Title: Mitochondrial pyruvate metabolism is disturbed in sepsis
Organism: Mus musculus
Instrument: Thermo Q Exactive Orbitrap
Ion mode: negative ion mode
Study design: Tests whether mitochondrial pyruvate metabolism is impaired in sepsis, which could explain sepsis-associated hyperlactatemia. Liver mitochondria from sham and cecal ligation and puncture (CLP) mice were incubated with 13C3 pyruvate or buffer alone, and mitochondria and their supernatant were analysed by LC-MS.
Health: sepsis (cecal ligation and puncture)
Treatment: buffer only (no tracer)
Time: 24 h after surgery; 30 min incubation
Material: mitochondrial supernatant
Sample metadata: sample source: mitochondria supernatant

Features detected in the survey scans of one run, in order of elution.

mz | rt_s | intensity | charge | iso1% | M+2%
255.171 | 1509 | 4.8e5 | - | - | -
355.193 | 1510 | 5.5e5 | - | - | -
253.200 | 1510 | 3.1e5 | - | - | -
522.355 | 1510 | 5.6e5 | - | - | -
294.134 | 1510 | 3.4e5 | - | - | -
325.175 | 1510 | 3.0e5 | - | - | -
271.202 | 1510 | 2.9e5 | - | - | -
73.029 | 1511 | 3.9e6 | - | - | -
413.264 | 1511 | 6.8e5 | - | - | -
338.159 | 1511 | 3.6e5 | - | - | -
327.263 | 1511 | 3.4e5 | - | - | -
401.264 | 1511 | 3.3e5 | - | - | -
165.128 | 1511 | 3.2e5 | - | - | -
187.134 | 1512 | 4.3e5 | - | - | -
357.237 | 1513 | 1.8e6 | - | - | -
86.061 | 1513 | 3.2e5 | - | - | -
207.051 | 1513 | 2.9e5 | - | - | -
222.113 | 1514 | 1.4e6 | - | - | -
280.154 | 1514 | 1.0e6 | - | - | -
239.176 | 1514 | 5.6e5 | - | - | -
271.154 | 1514 | 3.2e5 | - | - | -
284.185 | 1514 | 2.6e6 | 1 | 16 | -
303.227 | 1514 | 1.1e6 | - | - | -
375.212 | 1514 | 3.2e5 | - | - | -
342.299 | 1514 | 3.0e5 | - | - | -
295.201 | 1515 | 4.7e6 | 1 | 17 | -
344.169 | 1515 | 4.7e5 | - | - | -
194.155 | 1515 | 4.5e5 | - | - | -
372.321 | 1515 | 3.6e5 | - | - | -
209.105 | 1515 | 1.3e6 | - | - | -
367.295 | 1515 | 8.1e5 | - | - | -
348.193 | 1515 | 8.1e5 | - | - | -
358.241 | 1515 | 4.0e5 | - | - | -
320.185 | 1515 | 3.4e5 | - | - | -
305.222 | 1515 | 3.1e5 | - | - | -
355.258 | 1516 | 1.5e6 | - | - | -
351.227 | 1516 | 3.3e5 | - | - | -
285.217 | 1516 | 3.0e5 | - | - | -
539.370 | 1516 | 1.4e6 | - | - | -
265.131 | 1516 | 3.6e5 | - | - | -
